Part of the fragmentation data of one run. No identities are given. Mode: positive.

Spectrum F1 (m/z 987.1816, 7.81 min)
{"mz": [100.8633, 116.0534, 128.1430, 172.1149, 173.1149, 268.0217, 286.0289, 288.0307, 363.1680, 463.3111, 471.1043, 472.1017, 473.1026, 474.1016, 475.1010, 537.3942, 546.3637, 549.3413], "intensity": [588, 1722, 1053, 10000, 1611, 1013, 1236, 1661, 790, 699, 9229, 1621, 8066, 2321, 1692, 1145, 1388, 892]}

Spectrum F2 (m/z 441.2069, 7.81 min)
{"mz": [103.0498, 107.0520, 109.0658, 109.1004, 125.0608, 135.0377, 138.0682, 153.0575, 163.1507, 171.0642, 181.0473, 182.0536, 183.0528, 207.1510, 216.0736, 352.0840, 403.3813, 438.5043], "intensity": [3940, 2846, 6640, 2261, 3064, 3064, 2409, 5400, 2409, 3283, 10000, 3503, 3064, 3064, 3137, 2991, 3428, 4888]}

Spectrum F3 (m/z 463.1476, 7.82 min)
{"mz": [157.0517, 217.1282, 239.0527, 240.0785, 274.0742, 275.7341, 287.1426, 288.1925, 351.1756, 352.1739, 354.1936, 364.9873, 383.1975, 408.3212, 457.3441, 460.3438, 461.2571, 461.5035], "intensity": [3660, 1915, 2297, 1574, 2126, 1830, 1830, 1872, 10000, 3149, 2170, 1574, 1745, 1872, 1617, 1872, 2042, 1915]}

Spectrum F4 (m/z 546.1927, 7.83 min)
{"mz": [119.0465, 137.0605, 161.0552, 165.0520, 183.0638, 190.8615, 197.0871, 363.1356, 377.1860, 432.2272, 434.2482, 437.2130, 488.2833, 489.3244, 490.3193, 543.4102, 544.3635, 544.3912], "intensity": [5165, 5972, 3507, 7059, 10000, 2844, 2607, 2702, 5828, 3128, 7298, 7677, 2702, 8674, 4930, 8764, 6730, 5593]}

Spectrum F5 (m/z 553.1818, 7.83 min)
{"mz": [137.0604, 167.0719, 179.0334, 183.0665, 185.0834, 197.8003, 207.0603, 221.0477, 225.0803, 238.0690, 266.1390, 437.1969, 439.2328, 491.3249, 550.3383, 550.6287, 551.3549, 551.6248], "intensity": [3176, 2517, 2117, 2664, 2190, 2335, 2847, 2554, 2227, 2920, 3833, 2482, 2227, 3103, 2408, 6240, 10000, 5801]}

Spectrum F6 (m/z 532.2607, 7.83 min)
{"mz": [105.0007, 105.0170, 116.0235, 125.0709, 143.0159, 147.0811, 163.0720, 167.0687, 268.8440, 332.2172, 351.1724, 359.7174, 393.9910, 463.2944, 487.3162, 529.3788, 529.4303, 530.4083], "intensity": [1597, 1597, 1597, 1521, 10000, 1597, 1635, 1597, 1940, 1711, 1978, 1711, 1559, 2281, 1635, 2776, 2357, 3423]}

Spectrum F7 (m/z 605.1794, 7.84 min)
{"mz": [149.0987, 173.8427, 189.1195, 216.1381, 223.1451, 249.9097, 311.1518, 345.1721, 390.2626, 438.8622, 449.2633, 493.3186, 534.8307, 537.3943, 538.3961, 544.4009, 603.4024, 603.5264], "intensity": [1154, 1443, 1034, 986, 1274, 1130, 1034, 1082, 1154, 1178, 1250, 1058, 1154, 10000, 3557, 1443, 2091, 1082]}

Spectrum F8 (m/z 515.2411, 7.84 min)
{"mz": [105.0006, 115.0212, 116.0285, 133.0303, 143.0164, 144.0200, 145.0137, 161.0268], "intensity": [2169, 3831, 444, 1771, 10000, 967, 694, 653]}

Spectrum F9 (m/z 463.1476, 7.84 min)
{"mz": [107.9662, 113.0606, 141.0519, 141.0826, 142.0559, 245.1345, 260.8310, 275.0668, 319.2219, 351.1751, 352.1780, 353.0818, 353.1903, 387.8482, 392.7238, 403.2814, 433.2057, 460.3320], "intensity": [1976, 1580, 1778, 1976, 1778, 2292, 1580, 1897, 1620, 10000, 3161, 1580, 5651, 1936, 1739, 1897, 2449, 1818]}

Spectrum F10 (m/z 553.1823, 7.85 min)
{"mz": [108.0924, 123.0845, 151.0369, 151.0736, 155.0676, 157.0800, 193.0509, 195.0570, 211.0854, 221.0436, 239.0526, 249.1362, 471.3686, 490.3259, 550.3463, 550.6156, 551.3527, 551.6307], "intensity": [2944, 3066, 3066, 4846, 3130, 3496, 3005, 4111, 3005, 5215, 3005, 3130, 3743, 6074, 5703, 3252, 10000, 5029]}

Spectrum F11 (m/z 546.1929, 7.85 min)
{"mz": [164.9294, 176.1080, 180.9508, 183.0615, 202.9644, 232.9802, 237.1546, 287.0346, 289.0715, 329.0996, 331.1049, 377.1907, 432.2217, 433.2638, 442.9660, 489.3112, 543.4033, 544.3582], "intensity": [3716, 3358, 6858, 10000, 3358, 4857, 4214, 3643, 3859, 3716, 5073, 4429, 5644, 3429, 3786, 4429, 9715, 4429]}

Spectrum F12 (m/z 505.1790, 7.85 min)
{"mz": [115.1355, 147.1221, 175.1098, 181.9546, 190.1225, 194.1281, 238.1242, 240.1432, 279.0835, 309.1573, 345.9157, 347.2199, 391.2085, 393.2183, 394.2227, 395.2403, 461.3136, 503.3357], "intensity": [2071, 2158, 2423, 2247, 2071, 2247, 2203, 2203, 3262, 2071, 3084, 2908, 4804, 4537, 2334, 2468, 2379, 10000]}

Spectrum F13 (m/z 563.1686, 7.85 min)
{"mz": [109.0588, 151.0051, 151.0746, 163.0339, 169.0838, 179.0702, 184.0628, 197.0817, 200.0825, 215.0889, 294.1765, 391.2144, 409.2386, 481.2499, 503.3367, 505.3441, 527.7840, 561.3953], "intensity": [4802, 4802, 7448, 4900, 7743, 4510, 5195, 8429, 4802, 6762, 4802, 6176, 5095, 4705, 7252, 6371, 4900, 10000]}

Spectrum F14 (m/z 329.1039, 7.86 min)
{"mz": [117.9523, 134.9358, 136.1177, 146.9435, 148.9358, 158.9756, 160.9718, 168.9286, 169.8793, 170.9810, 174.9886, 180.0614, 180.9462, 208.9803, 220.9752, 222.9530, 226.9830, 261.8541], "intensity": [5317, 6597, 5215, 5000, 4788, 5215, 4893, 4363, 4893, 5957, 4893, 4255, 10000, 5215, 4363, 4680, 4575, 4575]}

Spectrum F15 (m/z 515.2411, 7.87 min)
{"mz": [105.0006, 115.0208, 133.0315, 143.0154, 144.0178, 145.0127, 161.0264, 162.0338], "intensity": [1119, 3345, 1661, 10000, 858, 682, 421, 464]}

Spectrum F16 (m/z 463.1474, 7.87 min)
{"mz": [116.9275, 141.0468, 177.1141, 215.0972, 278.1048, 296.1111, 301.9585, 351.1758, 353.1849, 362.1175, 366.9358, 393.2200, 407.2469, 411.0233, 423.3199, 431.3882, 460.3306, 461.3356], "intensity": [5849, 6413, 8675, 10000, 4337, 2828, 6413, 4904, 4716, 4149, 5849, 6601, 7358, 6601, 3773, 6789, 8298, 8863]}

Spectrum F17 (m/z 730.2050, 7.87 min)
{"mz": [233.1509, 254.1552, 260.1663, 272.1660, 282.1458, 300.1589, 306.1707, 318.1649, 328.1526, 346.1617, 558.2980, 560.3134, 610.3932, 611.4009, 614.3631, 670.4229, 671.4258, 728.4932], "intensity": [1440, 3001, 2798, 1500, 3118, 3081, 2185, 1783, 1500, 3153, 1263, 1311, 1369, 1405, 1571, 2856, 1949, 10000]}

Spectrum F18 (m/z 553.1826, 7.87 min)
{"mz": [138.0609, 165.0472, 165.1112, 179.0651, 218.0731, 222.1456, 249.1357, 314.1776, 376.1776, 377.1974, 382.2859, 395.4254, 438.2775, 471.3608, 472.3571, 550.3540, 550.6233, 551.4266], "intensity": [2700, 2700, 2700, 2759, 2585, 2529, 2700, 2815, 5171, 2529, 2932, 2700, 3218, 5518, 3047, 3506, 10000, 2700]}

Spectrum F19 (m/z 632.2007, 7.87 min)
{"mz": [135.1138, 205.1215, 248.1233, 251.1284, 264.1387, 266.1421, 269.1436, 284.1447, 285.1502, 293.1700, 305.1700, 319.1774, 319.1966, 379.2052, 417.3018, 460.2615, 520.2823, 572.3878], "intensity": [1918, 1918, 3311, 1301, 1393, 7993, 1873, 2397, 1484, 10000, 1986, 1416, 1895, 2351, 1713, 1758, 1598, 1644]}

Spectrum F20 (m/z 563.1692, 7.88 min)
{"mz": [95.0876, 105.0686, 153.0881, 155.0672, 169.0877, 179.0698, 282.2691, 291.3425, 313.9906, 394.2113, 401.7512, 427.3249, 451.2358, 453.2449, 500.2776, 503.3285, 505.3524, 560.3777], "intensity": [7535, 7145, 10000, 6626, 6497, 6755, 7925, 6236, 6236, 5846, 6755, 5975, 7925, 9227, 5846, 7667, 6236, 6236]}

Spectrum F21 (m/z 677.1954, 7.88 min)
{"mz": [205.0798, 233.0817, 261.0706, 279.0803, 393.1520, 456.9388, 487.2534, 505.2737, 537.3948, 538.3955, 539.4022, 549.3984, 562.3297, 564.2768, 565.3077, 617.3995, 674.4528, 675.4706], "intensity": [4727, 4551, 4369, 7903, 4369, 4311, 3891, 8502, 6646, 5268, 7361, 3473, 3831, 5268, 4790, 9875, 4311, 10000]}

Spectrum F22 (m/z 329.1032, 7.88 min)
{"mz": [103.9040, 116.9297, 120.9276, 134.9357, 158.9451, 158.9828, 162.9395, 171.0119, 180.9500, 181.0479, 182.9394, 193.0035, 200.9868, 202.9696, 216.9810, 235.9847, 287.1588, 327.1859], "intensity": [4570, 4380, 5903, 3809, 4380, 4951, 3904, 4094, 4189, 4380, 10000, 4285, 4475, 4285, 7236, 4285, 4380, 4475]}

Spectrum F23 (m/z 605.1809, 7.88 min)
{"mz": [149.1323, 163.0818, 205.1645, 206.9587, 233.1157, 251.1313, 261.1165, 272.1067, 279.1284, 290.1785, 344.2274, 362.2252, 391.2059, 503.3293, 537.3926, 538.3880, 539.3918, 603.3933], "intensity": [1155, 1179, 1523, 1302, 2507, 1204, 1229, 1278, 1990, 1351, 1278, 1130, 1696, 2703, 10000, 5674, 2949, 2751]}

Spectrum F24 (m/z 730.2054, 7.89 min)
{"mz": [227.1358, 254.1516, 260.1639, 272.1595, 282.1466, 283.1513, 288.1522, 300.1572, 301.1558, 346.1647, 498.2819, 500.2905, 560.3068, 610.3978, 670.4302, 671.4393, 672.4374, 728.4918], "intensity": [1580, 5674, 4073, 2347, 3950, 1869, 1925, 5551, 1780, 6075, 2425, 2213, 1591, 1702, 3338, 2048, 2224, 10000]}

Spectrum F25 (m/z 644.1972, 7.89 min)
{"mz": [147.1161, 228.1352, 234.1473, 235.0499, 256.1303, 262.1403, 291.1120, 302.1371, 320.1433, 347.1757, 441.2882, 472.2721, 474.2840, 528.3210, 534.2949, 584.3917, 585.3974, 586.4011], "intensity": [9399, 5393, 8551, 7336, 7487, 9514, 8396, 5154, 8913, 7941, 7305, 10000, 6484, 5393, 7213, 9121, 5031, 6272]}

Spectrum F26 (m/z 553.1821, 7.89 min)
{"mz": [137.0611, 165.0559, 171.1212, 179.0369, 188.1049, 204.1281, 221.1404, 265.0743, 293.2037, 302.7475, 439.2238, 490.3199, 550.3162, 550.3749, 550.6318, 551.3243, 551.5469, 551.6286], "intensity": [5098, 3071, 2876, 3857, 3333, 3530, 3530, 3071, 3594, 2810, 4182, 4641, 5815, 2876, 7778, 10000, 3203, 6274]}

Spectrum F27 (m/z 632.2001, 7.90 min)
{"mz": [140.1288, 152.0705, 181.0500, 205.1131, 215.1051, 220.1042, 221.1463, 248.1252, 266.1372, 281.1333, 293.1702, 477.3188, 519.2852, 520.2856, 569.3990, 570.3757, 619.6440, 630.3793], "intensity": [3232, 3721, 3721, 3599, 3171, 3901, 3171, 10000, 3599, 3354, 7988, 6768, 3477, 3354, 4329, 3840, 3232, 3538]}

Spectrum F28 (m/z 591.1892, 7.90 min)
{"mz": [106.0594, 184.8922, 220.1062, 255.1211, 293.0674, 335.2195, 346.2617, 366.1394, 400.7026, 444.2518, 478.2745, 478.3235, 479.2614, 480.2682, 482.2885, 498.9074, 585.4249, 589.4026], "intensity": [1971, 2365, 2413, 2562, 1971, 2463, 2463, 2413, 2562, 2365, 3103, 2266, 10000, 4729, 2069, 2365, 3153, 3300]}

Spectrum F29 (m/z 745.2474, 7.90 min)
{"mz": [231.1474, 232.1329, 249.1583, 267.1783, 277.1530, 278.1603, 295.1647, 379.2155, 380.2274, 491.3397, 663.4894, 664.5002, 685.4777, 686.4789, 687.4891, 693.3475, 709.3769, 743.4908], "intensity": [808, 829, 1005, 1036, 1191, 787, 2249, 1068, 901, 1399, 2477, 1389, 1990, 1554, 953, 3328, 10000, 953]}

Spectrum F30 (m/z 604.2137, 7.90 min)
{"mz": [160.1090, 162.1326, 195.0049, 197.0922, 205.1188, 215.1013, 261.1118, 279.1133, 334.1308, 431.2366, 448.2966, 480.3410, 491.2654, 500.4868, 503.3405, 537.3925, 538.3950, 543.3656], "intensity": [653, 736, 709, 639, 639, 1069, 931, 667, 639, 820, 639, 653, 1194, 681, 667, 10000, 1694, 695]}

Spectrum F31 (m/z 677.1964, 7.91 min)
{"mz": [147.0421, 215.0708, 233.0748, 333.7344, 394.1515, 505.2793, 506.2845, 537.3951, 538.3947, 565.3003, 603.2849, 613.3481, 617.4003, 618.4034, 642.4003, 643.4662, 674.4607, 675.4673], "intensity": [3294, 4208, 5430, 3415, 5000, 10000, 8112, 6955, 4087, 4269, 3294, 3599, 8480, 8663, 3904, 3904, 3354, 3904]}

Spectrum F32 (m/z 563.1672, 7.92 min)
{"mz": [105.0673, 133.0626, 151.0754, 179.0681, 197.0789, 198.0831, 208.1369, 236.1253, 239.0845, 276.1219, 336.1432, 391.2076, 448.2647, 451.2287, 503.3360, 504.3383, 560.3892, 561.3939], "intensity": [1632, 2023, 5050, 8888, 10000, 1582, 1863, 2325, 2154, 1934, 1513, 1783, 5100, 2825, 3415, 1954, 6029, 3345]}

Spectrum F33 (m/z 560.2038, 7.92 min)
{"mz": [133.0651, 151.0745, 152.0757, 177.0894, 179.0693, 180.0729, 181.1207, 193.1225, 197.0808, 236.1261, 279.0844, 336.1398, 391.2084, 446.2469, 448.2620, 451.2306, 503.3305, 558.3727], "intensity": [2959, 3667, 1333, 1282, 9854, 1125, 2615, 2146, 10000, 2625, 1469, 1459, 2625, 1708, 4780, 1948, 4937, 4209]}

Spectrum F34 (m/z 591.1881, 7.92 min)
{"mz": [122.0948, 177.0903, 200.0934, 227.1506, 282.2727, 291.1763, 291.2137, 320.1359, 337.2307, 368.1320, 446.2723, 478.2701, 479.2625, 480.2575, 538.6153, 563.3887, 588.4099, 589.4276], "intensity": [1613, 1505, 1577, 1541, 1505, 2007, 1755, 1720, 1720, 2258, 1505, 2400, 10000, 3153, 1505, 1684, 1720, 2938]}

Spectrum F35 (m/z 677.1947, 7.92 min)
{"mz": [170.9677, 235.0929, 242.1455, 249.1201, 251.0883, 279.0931, 293.1801, 393.1481, 449.2181, 454.1817, 505.2699, 506.2713, 537.3954, 538.3994, 565.2965, 617.3950, 618.3911, 642.4217], "intensity": [2857, 3737, 3079, 2857, 3406, 8465, 3188, 4672, 3022, 3132, 8630, 3353, 9563, 4726, 5496, 10000, 3462, 5496]}

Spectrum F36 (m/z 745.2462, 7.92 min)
{"mz": [231.1493, 249.1551, 249.1798, 267.1729, 277.1431, 278.1382, 295.1668, 331.1457, 379.2251, 491.3486, 537.3945, 551.3673, 685.4700, 686.4745, 693.3534, 709.3798, 710.3790, 743.5822], "intensity": [840, 1219, 1041, 994, 1266, 900, 1479, 887, 2839, 1148, 1041, 1432, 4214, 2390, 1752, 10000, 911, 887]}

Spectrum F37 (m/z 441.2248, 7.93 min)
{"mz": [108.0860, 121.1008, 130.0813, 135.0843, 135.1191, 138.0726, 145.1003, 149.0931, 167.8282, 217.1513, 233.1895, 240.1767, 245.1940, 271.0606, 288.2355, 289.2267, 299.2285, 346.2891], "intensity": [3940, 4472, 3487, 3866, 6290, 3788, 3636, 10000, 3788, 4015, 3561, 3788, 7271, 4394, 6743, 4093, 3788, 3788]}

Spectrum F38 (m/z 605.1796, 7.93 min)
{"mz": [128.0621, 145.0675, 167.0736, 172.1095, 198.1219, 215.1071, 226.0900, 251.1284, 279.1261, 319.0988, 322.0047, 431.2350, 537.3951, 538.3926, 539.3918, 543.3676, 600.4684, 603.3912], "intensity": [1403, 1131, 1131, 1154, 1245, 2217, 1131, 1923, 1312, 1923, 1199, 2126, 10000, 5747, 2217, 1403, 1357, 5430]}

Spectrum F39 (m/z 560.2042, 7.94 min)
{"mz": [133.0636, 151.0750, 179.0692, 180.0719, 181.1230, 197.0791, 236.1269, 336.1390, 388.2460, 391.2024, 446.2507, 447.2504, 448.2654, 449.2711, 451.2297, 500.3666, 503.3272, 558.3753], "intensity": [1169, 3333, 4910, 1137, 1169, 5044, 2722, 2102, 1255, 1475, 3442, 1247, 4856, 1365, 2581, 1271, 2808, 10000]}

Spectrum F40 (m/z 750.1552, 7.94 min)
{"mz": [693.3466, 694.3470, 695.3472, 696.3508, 709.3773, 710.3818, 711.3802, 712.3787, 713.3922], "intensity": [1338, 477, 663, 488, 10000, 4502, 5288, 1967, 413]}

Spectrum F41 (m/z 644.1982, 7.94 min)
{"mz": [147.1144, 228.1371, 234.1460, 235.0513, 260.1270, 262.1437, 280.1532, 291.1120, 347.1758, 441.2920, 472.2604, 474.2798, 532.2841, 534.3110, 584.3887, 585.3882, 586.4006, 642.4214], "intensity": [6175, 3945, 6592, 3805, 4522, 4641, 5397, 3784, 5595, 4680, 3884, 4440, 3945, 4163, 5615, 3009, 4201, 10000]}

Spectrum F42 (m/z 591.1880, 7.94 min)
{"mz": [193.1254, 228.1237, 266.1336, 284.1586, 367.1348, 373.2962, 434.2582, 453.4785, 461.2542, 462.2402, 465.8357, 479.2581, 480.2621, 481.2620, 533.3582, 537.3897, 540.3584, 589.4119], "intensity": [1673, 1638, 1708, 1777, 2719, 1812, 2160, 1708, 1638, 2754, 1708, 10000, 3138, 1638, 1603, 2789, 1777, 1847]}

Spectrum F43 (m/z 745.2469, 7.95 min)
{"mz": [165.1377, 242.1302, 249.1635, 250.1516, 315.2089, 331.1363, 357.2210, 361.2896, 379.2183, 439.2369, 491.3442, 573.3497, 663.4915, 664.4932, 685.4735, 686.4810, 693.3478, 709.3783], "intensity": [671, 634, 1214, 701, 746, 641, 671, 724, 2134, 671, 1628, 641, 2458, 709, 4094, 1516, 1561, 10000]}

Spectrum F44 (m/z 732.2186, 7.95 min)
{"mz": [242.1510, 260.1662, 261.1668, 270.1449, 279.1513, 288.1587, 290.1788, 306.1725, 307.1738, 324.1791, 347.1627, 651.4688, 670.4340, 671.4348, 673.4356, 728.9931, 729.4935, 730.4508], "intensity": [3652, 5718, 3727, 2877, 3321, 3358, 3174, 5093, 4241, 3505, 2805, 3210, 2657, 3910, 3652, 10000, 5274, 9411]}

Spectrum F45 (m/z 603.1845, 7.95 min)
{"mz": [121.0679, 205.1220, 215.1104, 233.1130, 245.0750, 261.1088, 280.1268, 319.1198, 349.0689, 431.2294, 438.4114, 449.0139, 483.3650, 537.3909, 538.3875, 539.3948, 543.3639, 601.4553], "intensity": [1128, 1404, 1107, 2170, 1085, 1893, 1213, 1255, 1107, 2256, 1085, 1255, 1064, 10000, 3000, 1469, 3127, 1404]}

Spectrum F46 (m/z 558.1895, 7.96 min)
{"mz": [181.1240, 190.1191, 216.1002, 234.1085, 236.1282, 254.1430, 272.1188, 305.1691, 334.1267, 336.1443, 386.2284, 388.2399, 446.2494, 447.2543, 448.2622, 500.3712, 501.3741, 502.3111], "intensity": [1589, 2003, 1762, 1468, 5128, 1744, 2366, 1571, 5110, 1883, 1537, 2986, 10000, 2779, 5973, 3695, 2055, 2383]}

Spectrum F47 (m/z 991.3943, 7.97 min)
{"mz": [365.1931, 477.3178, 478.3197, 537.3911, 538.3972], "intensity": [806, 10000, 2549, 1646, 803]}

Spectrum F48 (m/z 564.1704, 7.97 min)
{"mz": [133.0634, 135.0786, 151.0743, 179.0690, 181.0851, 197.0800, 199.0930, 239.0924, 255.1365, 388.2426, 391.2050, 449.2716, 451.2323, 501.3725, 503.3356, 504.3427, 561.3947, 562.3901], "intensity": [2913, 2748, 3326, 10000, 1921, 8804, 2314, 2604, 1921, 3535, 3368, 2686, 5393, 2334, 7626, 3326, 9730, 3244]}

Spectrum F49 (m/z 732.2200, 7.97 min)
{"mz": [145.0701, 187.1103, 214.1585, 242.1524, 244.1672, 250.1456, 288.1552, 300.1575, 306.1707, 324.1805, 500.3037, 612.4431, 671.4346, 672.4454, 673.4536, 728.4965, 729.0046, 730.4487], "intensity": [4339, 4097, 4633, 10000, 5805, 4535, 6585, 5024, 9608, 4927, 5073, 5854, 5462, 8825, 4682, 5756, 5364, 9168]}

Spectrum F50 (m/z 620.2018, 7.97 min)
{"mz": [168.9378, 206.0468, 222.9418, 223.9506, 240.9591, 242.9545, 376.0201, 409.1452, 411.1385, 537.3984, 553.3815, 574.6508, 577.3277, 578.3272, 578.3672, 579.3343, 580.3340, 618.4006], "intensity": [2661, 1955, 3077, 1827, 10000, 6410, 1924, 2372, 2051, 3910, 1827, 1731, 3782, 2244, 2789, 3077, 1763, 2757]}

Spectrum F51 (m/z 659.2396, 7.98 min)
{"mz": [177.1409, 208.1089, 223.1454, 228.1421, 264.1588, 278.1253, 280.2037, 337.2238, 353.2065, 360.2459, 447.3037, 465.3278, 487.3093, 493.2816, 577.4474, 580.4595, 599.4356, 602.4063], "intensity": [6847, 4740, 7457, 4827, 10000, 5791, 5180, 5000, 6056, 4740, 5881, 6141, 6316, 4915, 8423, 4915, 6671, 8688]}

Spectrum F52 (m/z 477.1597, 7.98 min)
{"mz": [97.0306, 105.0128, 107.0490, 125.0544, 153.0542, 154.0598, 171.0676, 193.0449, 253.0678, 304.1696, 305.1716, 365.1930, 366.1966, 417.3022, 474.3504, 475.3256], "intensity": [570, 442, 743, 975, 10000, 1020, 653, 488, 2363, 638, 788, 7479, 863, 442, 540, 480]}

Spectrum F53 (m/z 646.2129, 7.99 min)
{"mz": [190.1570, 205.0853, 216.1371, 223.0944, 234.1472, 244.1324, 262.1431, 280.1526, 305.1721, 414.2589, 474.2817, 475.2797, 526.3829, 534.2983, 586.4072, 587.4051, 590.4068, 644.4149], "intensity": [1954, 4169, 4912, 3713, 3969, 2358, 3485, 3826, 2224, 2932, 5539, 2398, 1994, 3141, 10000, 4070, 3105, 2466]}

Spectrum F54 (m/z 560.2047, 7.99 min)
{"mz": [163.1106, 179.0699, 190.1217, 197.0810, 208.1328, 234.1109, 236.1285, 254.1379, 276.1187, 305.1705, 388.2438, 389.2442, 446.2505, 448.2667, 498.3590, 500.3680, 501.3753, 558.3753], "intensity": [2064, 2112, 3259, 3337, 2375, 1849, 4452, 3738, 1424, 2530, 6225, 1436, 3548, 3863, 1651, 10000, 2703, 6920]}

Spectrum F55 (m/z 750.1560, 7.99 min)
{"mz": [693.3473, 694.3513, 695.3488, 709.3790, 710.3834, 711.3792, 712.3796], "intensity": [1442, 688, 983, 10000, 3911, 4324, 1741]}

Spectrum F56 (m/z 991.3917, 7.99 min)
{"mz": [153.0533, 365.1931, 477.3173, 478.3204, 479.3280, 537.3954, 538.3964], "intensity": [751, 941, 10000, 2358, 1013, 1997, 565]}

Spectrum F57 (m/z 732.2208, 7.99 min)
{"mz": [214.1565, 215.1362, 232.1654, 242.1532, 243.1516, 261.1576, 270.1491, 282.1492, 288.1635, 306.1674, 307.1655, 477.3248, 500.3001, 612.4200, 672.4395, 673.4406, 729.0037, 729.4953], "intensity": [2991, 3295, 3900, 3333, 3634, 3105, 5000, 4469, 10000, 9848, 3295, 3447, 4052, 3257, 7117, 3672, 4355, 3748]}

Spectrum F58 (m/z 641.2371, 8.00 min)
{"mz": [150.1272, 153.0504, 205.1155, 216.1368, 228.1413, 232.1345, 250.1388, 279.1451, 280.1468, 317.1828, 335.1884, 365.1918, 417.2953, 477.3160, 478.3187, 584.3881, 586.4128, 639.4182], "intensity": [1477, 2510, 1583, 2046, 1459, 3381, 2081, 1477, 1531, 1637, 2046, 1832, 1691, 10000, 5605, 3594, 1512, 1708]}

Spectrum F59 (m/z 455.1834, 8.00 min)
{"mz": [97.0640, 107.0499, 125.0610, 135.0437, 136.0456, 151.0760, 152.9677, 153.0542, 154.0571, 155.0576, 167.0686, 171.0616, 178.0134, 232.9983, 301.1399, 331.2273, 355.1378, 439.0703], "intensity": [1242, 3071, 2288, 5293, 1307, 1438, 1503, 10000, 1960, 1209, 1569, 2124, 1340, 1307, 1602, 1209, 915, 1438]}

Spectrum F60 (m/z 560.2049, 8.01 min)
{"mz": [163.1129, 190.1232, 197.0791, 208.1337, 234.1101, 236.1271, 252.1220, 254.1393, 303.1543, 305.1701, 388.2432, 389.2426, 446.2473, 448.2633, 498.3520, 500.3683, 501.3731, 558.3766], "intensity": [2366, 2671, 4932, 1868, 1875, 5463, 1895, 3433, 1403, 1694, 6125, 1746, 1797, 2896, 2101, 10000, 2501, 2289]}

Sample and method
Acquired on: maXis
Method: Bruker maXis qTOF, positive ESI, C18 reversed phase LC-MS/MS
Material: natural product library compound MLS001049111
Run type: standard
Study: NIH Natural Products Library
